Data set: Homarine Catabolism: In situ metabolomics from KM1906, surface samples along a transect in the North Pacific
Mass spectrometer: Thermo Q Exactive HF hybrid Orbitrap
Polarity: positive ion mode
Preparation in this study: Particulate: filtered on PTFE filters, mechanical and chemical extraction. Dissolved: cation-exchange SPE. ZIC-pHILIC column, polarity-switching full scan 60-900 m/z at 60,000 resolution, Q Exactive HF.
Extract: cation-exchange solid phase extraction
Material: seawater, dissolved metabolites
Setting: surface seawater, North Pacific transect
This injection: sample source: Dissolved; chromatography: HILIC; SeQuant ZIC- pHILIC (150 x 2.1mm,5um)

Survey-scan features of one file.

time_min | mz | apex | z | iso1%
9.05 | 227.201 | 1.5e4 | - | -
9.06 | 373.095 | 6.9e4 | - | -
9.06 | 195.088 | 3.3e4 | - | -
9.06 | 409.950 | 2.2e4 | - | -
9.06 | 102.067 | 1.8e4 | - | -
9.06 | 262.144 | 1.5e4 | - | -
9.08 | 266.181 | 1.5e4 | - | -
9.08 | 153.077 | 1.5e4 | - | -
9.09 | 458.846 | 3.3e4 | - | -
9.09 | 142.080 | 2.1e4 | - | -
9.11 | 152.071 | 6.4e4 | - | -
9.11 | 78.113 | 2.0e4 | - | -
9.11 | 251.223 | 1.7e4 | - | -
9.11 | 246.099 | 1.5e4 | - | -
9.12 | 151.097 | 2.2e4 | - | -
9.12 | 263.952 | 1.8e4 | - | -
9.14 | 711.071 | 4.6e4 | - | -
9.14 | 195.121 | 4.4e4 | - | -
9.14 | 716.026 | 4.1e4 | - | -
9.14 | 120.096 | 3.1e4 | - | -
9.14 | 722.978 | 2.8e4 | - | -
9.14 | 520.355 | 2.5e4 | - | -
9.14 | 191.999 | 2.3e4 | - | -
9.14 | 724.975 | 2.2e4 | - | -
9.14 | 227.274 | 2.2e4 | - | -
9.14 | 258.818 | 2.0e4 | - | -
9.14 | 261.144 | 1.7e4 | - | -
9.14 | 164.971 | 1.7e4 | - | -
9.14 | 372.089 | 1.7e4 | - | -
9.14 | 198.149 | 1.7e4 | - | -
9.14 | 147.076 | 1.7e4 | - | -
9.14 | 209.154 | 1.7e4 | - | -
9.16 | 148.034 | 4.9e4 | - | -
9.16 | 718.023 | 4.5e4 | - | -
9.16 | 715.064 | 4.4e4 | - | -
9.16 | 184.061 | 3.3e4 | - | -
9.16 | 198.011 | 3.0e4 | - | -
9.16 | 201.092 | 2.8e4 | - | -
9.16 | 722.016 | 2.7e4 | - | -
9.16 | 124.112 | 2.7e4 | - | -
9.16 | 714.029 | 2.5e4 | - | -
9.16 | 709.073 | 2.4e4 | - | -
9.16 | 167.079 | 2.2e4 | - | -
9.16 | 75.097 | 2.0e4 | - | -
9.16 | 106.053 | 2.0e4 | - | -
9.16 | 188.128 | 1.8e4 | - | -
9.16 | 547.916 | 1.7e4 | - | -
9.16 | 89.060 | 1.5e4 | - | -
9.16 | 117.111 | 1.5e4 | - | -
9.17 | 713.067 | 5.9e4 | - | -
9.17 | 717.062 | 2.9e4 | - | -
9.17 | 145.097 | 2.6e4 | - | -
9.17 | 202.108 | 1.9e4 | - | -
9.17 | 289.176 | 1.9e4 | - | -
9.17 | 170.154 | 1.5e4 | - | -
9.19 | 720.020 | 3.7e4 | - | -
9.19 | 220.030 | 2.5e4 | - | -
9.19 | 182.081 | 1.8e4 | - | -
9.19 | 241.003 | 1.7e4 | - | -
9.20 | 407.953 | 2.4e4 | - | -
9.20 | 129.102 | 2.1e4 | - | -
9.20 | 98.060 | 1.7e4 | - | -
9.20 | 149.117 | 1.5e4 | - | -
9.20 | 155.118 | 1.5e4 | - | -
9.22 | 257.153 | 5.7e4 | - | -
9.22 | 351.991 | 4.1e4 | - | -
9.22 | 456.883 | 2.5e4 | - | -
9.22 | 378.906 | 1.8e4 | - | -
9.22 | 196.080 | 1.8e4 | - | -
9.22 | 516.805 | 1.7e4 | - | -
9.22 | 288.290 | 1.6e4 | - | -
9.22 | 720.981 | 1.6e4 | - | -
9.23 | 96.056 | 5.5e4 | - | -
9.23 | 120.056 | 4.3e4 | - | -
9.23 | 137.057 | 4.0e4 | - | -
9.23 | 205.993 | 2.8e4 | - | -
9.23 | 113.046 | 2.6e4 | - | -
9.23 | 159.022 | 2.6e4 | - | -
9.23 | 174.994 | 2.5e4 | - | -
9.23 | 216.159 | 2.1e4 | - | -
9.23 | 134.097 | 2.0e4 | - | -
9.23 | 120.081 | 1.8e4 | - | -
9.25 | 85.051 | 5.2e4 | - | -
9.25 | 84.056 | 3.4e4 | - | -
9.25 | 73.040 | 2.5e4 | - | -
9.25 | 169.086 | 1.8e4 | - | -
9.25 | 281.113 | 1.5e4 | - | -
9.25 | 176.139 | 1.5e4 | - | -
9.26 | 69.045 | 3.7e4 | - | -
9.26 | 97.051 | 2.3e4 | - | -
9.26 | 170.118 | 1.5e4 | - | -
9.28 | 294.032 | 4.3e4 | - | -
9.28 | 140.904 | 4.1e4 | - | -
9.28 | 226.107 | 3.9e4 | - | -
9.28 | 156.984 | 2.8e4 | - | -
9.28 | 219.941 | 2.0e4 | - | -
9.28 | 144.081 | 1.9e4 | - | -
9.28 | 136.076 | 1.7e4 | - | -
9.28 | 221.938 | 1.7e4 | - | -
9.28 | 70.041 | 1.7e4 | - | -
